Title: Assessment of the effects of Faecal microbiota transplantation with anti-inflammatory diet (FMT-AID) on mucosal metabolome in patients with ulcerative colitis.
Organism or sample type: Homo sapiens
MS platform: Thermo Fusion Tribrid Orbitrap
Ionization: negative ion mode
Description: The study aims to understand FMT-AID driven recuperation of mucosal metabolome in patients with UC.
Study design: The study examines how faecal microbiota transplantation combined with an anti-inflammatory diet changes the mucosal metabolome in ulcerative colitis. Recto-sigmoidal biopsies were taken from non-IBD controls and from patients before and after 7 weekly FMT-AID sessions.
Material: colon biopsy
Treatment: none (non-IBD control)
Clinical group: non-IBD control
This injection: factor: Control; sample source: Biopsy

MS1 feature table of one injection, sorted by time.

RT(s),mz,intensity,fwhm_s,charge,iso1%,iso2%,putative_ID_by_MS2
13,91.0035,2.3e6,7,-,-,-,
17,116.9284,1.5e6,31,-,-,-,
22,116.9284,1.4e6,10,-,-,-,
24,91.0035,2.3e6,26,-,-,-,
24,112.9855,1.5e6,17,-,-,-,C2F3O2-
24,207.9312,7.9e5,24,-,-,-,
27,215.8686,4.6e5,30,-,-,-,
29,402.9179,1.0e6,5,-,-,-,
29,89.0244,9.5e5,10,-,-,-,
29,115.9207,5.6e5,7,-,-,-,
29,304.9098,4.8e5,7,-,-,-,
29,148.9498,4.2e5,7,-,-,-,
29,275.9065,3.3e5,7,-,-,-,
29,175.9687,3.2e5,7,-,-,-,
31,158.9787,1.1e7,7,1,13,15,
31,272.9596,7.8e6,5,-,-,-,
31,174.9562,4.6e6,8,1,3,1,
31,288.9371,3.2e6,5,-,-,-,
31,274.9574,2.2e6,5,1,10,-,
31,130.9836,1.3e6,8,1,13,14,
31,242.9439,4.2e5,8,-,-,-,
31,304.9144,4.0e5,5,-,-,-,
31,114.9888,3.4e5,8,-,-,-,
32,226.9664,3.8e6,7,1,11,14,
32,378.9162,1.7e6,5,-,-,-,
32,294.9541,1.6e6,7,1,12,14,
32,128.9595,1.5e6,7,-,-,-,
32,310.9288,1.3e6,5,-,-,-,
32,242.9419,1.2e6,5,-,-,-,
32,394.8905,1.1e6,5,-,-,-,
32,362.9419,1.1e6,5,-,-,-,
32,326.9029,3.8e5,5,-,-,-,
32,424.9104,3.3e5,5,-,-,-,
36,112.9856,1.4e7,7,1,2,-,
36,128.9596,7.2e6,7,-,-,-,
36,264.9351,4.2e6,7,-,-,-,
36,280.9091,3.3e6,7,-,-,-,
36,248.9610,2.6e6,9,-,-,-,
36,332.9228,2.0e6,7,-,-,-,
36,180.9732,1.6e6,7,-,-,-,
36,196.9472,1.3e6,7,-,-,-,
36,130.9577,5.6e5,7,-,-,-,
36,212.9212,4.6e5,7,-,-,-,
37,173.1045,1.5e6,7,-,-,-,C6H14N4O2 [M-H]-
37,223.9737,9.2e5,5,-,-,-,
37,241.0923,5.7e5,5,-,-,-,
37,257.0664,4.0e5,5,-,-,-,
39,225.0619,3.0e7,7,1,8,1,
39,140.0118,1.0e7,9,1,2,-,
39,228.0644,5.6e6,7,1,6,-,
39,154.0622,2.7e6,7,1,6,-,
39,168.0432,2.5e6,7,-,-,-,C4H11NO4P-
39,207.9995,1.6e6,7,-,-,-,
39,323.0786,1.6e6,5,-,-,-,
39,281.0315,1.2e6,5,-,-,-,C4H15N2O8P2-
39,127.0513,1.0e6,7,-,-,-,
39,128.0349,8.9e5,7,-,-,-,
41,124.0074,4.0e7,7,1,2,4,C2H7NO3S [M-H]-
41,214.0489,6.1e6,7,1,5,-,C5H13NO6P-
41,179.0562,4.4e6,10,1,6,-,
41,302.1016,3.5e6,9,1,9,-,C9H21NO8P-
41,320.0759,1.6e6,7,1,8,-,
41,381.1111,1.3e6,5,-,-,-,
41,326.1100,1.1e6,7,-,-,-,
41,397.1155,8.8e5,5,-,-,-,
41,293.0431,8.8e5,5,-,-,-,
41,329.1126,7.3e5,5,-,-,-,
41,309.0171,7.2e5,5,-,-,-,
41,242.0802,5.9e5,7,-,-,-,
41,287.0655,5.1e5,5,-,-,-,
43,146.0459,1.5e8,5,1,6,1,C5H9NO4 [M-H]-
43,293.0670,6.1e6,5,-,-,-,
43,292.0706,4.5e6,5,-,-,-,
43,337.0741,3.5e6,5,-,-,-,
43,336.0777,3.3e6,5,-,-,-,
43,205.0520,2.6e6,5,-,-,-,
43,102.0560,2.5e6,7,-,-,-,
43,380.0849,2.3e6,5,-,-,-,
43,172.0423,1.7e6,5,-,-,-,
43,260.0566,1.4e6,5,-,-,-,
43,249.0594,1.3e6,5,-,-,-,
43,335.0814,1.2e6,5,-,-,-,
43,291.0743,1.1e6,5,-,-,-,
43,319.0630,9.8e5,7,-,-,-,
43,403.1495,9.7e5,7,-,-,-,
43,315.0816,9.2e5,5,-,-,-,
43,259.0604,9.2e5,5,-,-,-,
43,331.0554,6.2e5,5,-,-,-,
43,214.0337,6.0e5,7,-,-,-,
43,129.0387,6.0e5,7,-,-,-,
43,309.0473,5.2e5,7,-,-,-,
43,407.0776,4.9e5,5,-,-,-,
43,115.0037,4.2e5,8,-,-,-,
43,289.1160,3.9e5,8,-,-,-,
43,189.0192,3.9e5,5,-,-,-,
43,174.0884,3.8e5,7,-,-,-,
43,423.0956,3.5e5,5,-,-,-,
44,218.0314,4.1e7,7,-,-,-,
44,219.0278,3.3e7,7,1,17,18,
44,262.0386,2.9e7,7,-,-,-,
44,132.0301,2.2e7,7,1,4,1,
44,263.0349,2.0e7,7,1,3,3,
44,217.0351,2.0e7,7,1,1,6,
44,261.0423,1.8e7,7,-,-,-,
44,205.0142,9.8e6,10,1,2,2,
44,306.0457,7.6e6,7,-,-,-,
44,204.0178,7.3e6,10,1,2,2,
44,260.0460,6.0e6,7,-,-,-,
44,105.0172,5.7e6,8,-,-,-,
44,305.0493,5.3e6,7,-,-,-,
44,307.0420,4.5e6,7,-,-,-,
44,216.0388,4.5e6,7,-,-,-,
44,175.0206,3.9e6,7,-,-,-,
44,174.0242,3.8e6,7,1,12,60,
44,177.0191,3.3e6,7,-,-,-,
44,104.0208,2.8e6,7,-,-,-,
44,151.0226,2.6e6,7,-,-,-,
44,304.0529,2.2e6,7,-,-,-,
44,249.0217,1.8e6,10,-,-,-,
44,248.0250,1.8e6,8,-,-,-,
44,203.0215,1.7e6,10,-,-,-,
44,159.0085,1.4e6,8,-,-,-,
44,173.0279,1.3e6,7,-,-,-,
44,150.0262,1.2e6,7,-,-,-,
44,131.0137,1.1e6,7,1,10,57,
44,158.0122,1.0e6,10,-,-,-,
44,204.0547,1.0e6,7,-,-,-,
44,318.0663,9.9e5,7,-,-,-,
44,259.0496,9.4e5,7,-,-,-,
44,146.0478,9.0e5,8,-,-,-,C5H9NO4 [M-H]-
44,202.0193,8.9e5,7,-,-,-,
44,130.0173,8.1e5,7,-,-,-,
44,203.0158,8.1e5,7,-,-,-,
44,332.0421,7.6e5,7,-,-,-,
44,146.0498,7.5e5,7,-,-,-,
44,161.0454,7.5e5,7,-,-,-,
44,220.0351,7.2e5,7,-,-,-,
44,236.0421,7.0e5,7,-,-,-,
44,264.0426,6.4e5,7,-,-,-,
44,288.0350,6.4e5,7,-,-,-,
44,331.0460,6.3e5,7,-,-,-,
44,248.0622,5.8e5,7,-,-,-,
44,280.0492,5.7e5,7,-,-,-,
44,362.0739,5.6e5,7,-,-,-,
44,215.0424,5.6e5,7,-,-,-,
44,247.0286,5.0e5,8,-,-,-,
44,287.0388,5.0e5,7,-,-,-,
44,149.0240,4.8e5,7,-,-,-,
44,193.0313,4.7e5,7,-,-,-,
44,303.0566,4.5e5,7,-,-,-,
44,192.0348,4.5e5,7,-,-,-,
44,317.0694,3.2e5,7,-,-,-,
44,349.0563,3.2e5,7,-,-,-,
44,103.0245,3.2e5,7,-,-,-,
46,387.1154,5.9e6,8,1,14,-,
46,488.1633,4.5e6,7,1,18,-,
46,130.0622,3.3e6,7,-,-,-,
46,88.0403,2.5e6,8,-,-,-,
46,341.1097,2.0e6,8,1,11,-,
46,474.1475,1.3e6,7,-,-,-,
46,466.1247,1.3e6,7,-,-,-,
46,445.0542,1.3e6,8,-,-,-,Cdp-ethanolamine; C11H20N4O11P2 [M-H]-
46,310.1262,7.2e5,7,-,-,-,
46,482.1292,6.9e5,7,-,-,-,
46,233.0458,6.8e5,8,-,-,-,
46,203.0676,5.6e5,7,-,-,-,
46,533.1071,5.1e5,5,-,-,-,
46,263.0558,4.2e5,7,-,-,-,
46,367.1366,4.2e5,7,-,-,-,
46,203.0349,4.0e5,7,1,24,-,
46,119.0350,3.9e5,8,-,-,-,
46,107.0157,3.5e5,15,-,-,-,
48,549.1687,7.8e6,5,1,20,4,
48,195.0512,1.3e6,8,-,-,-,
48,165.0405,1.3e6,8,-,-,-,
48,650.2168,1.1e6,5,-,-,-,
48,209.0669,6.7e5,7,-,-,-,
48,275.0735,6.7e5,7,-,-,-,
48,274.0772,6.5e5,8,-,-,-,
48,503.1633,4.8e5,5,-,-,-,
48,266.0886,4.5e5,7,-,-,-,
48,260.0893,3.2e5,7,-,-,-,
48,220.0827,3.2e5,7,-,-,-,
49,601.1404,2.6e6,9,1,17,4,
49,439.0870,2.3e6,7,1,12,-,C12H24O15P-
49,181.0719,2.2e6,7,-,-,-,
49,135.0299,2.1e6,10,1,4,-,
49,322.0453,9.3e5,9,1,8,-,
49,277.0336,8.5e5,9,-,-,-,C6H14O10P-
49,244.0232,7.9e5,9,1,28,-,C5H11NO8P-
49,274.1051,7.5e5,9,-,-,-,
49,229.9897,6.5e5,5,-,-,-,
49,318.0603,4.7e5,7,-,-,-,
49,166.9730,3.7e5,7,-,-,-,
51,147.0299,1.9e6,27,1,5,-,C5H7O5-
51,129.0194,1.2e6,26,1,5,-,C5H5O4-
51,193.0356,7.7e5,10,-,-,-,
51,140.9766,5.0e5,10,-,-,-,
51,237.9891,5.0e5,10,-,-,-,
51,160.9355,4.4e5,15,-,-,-,
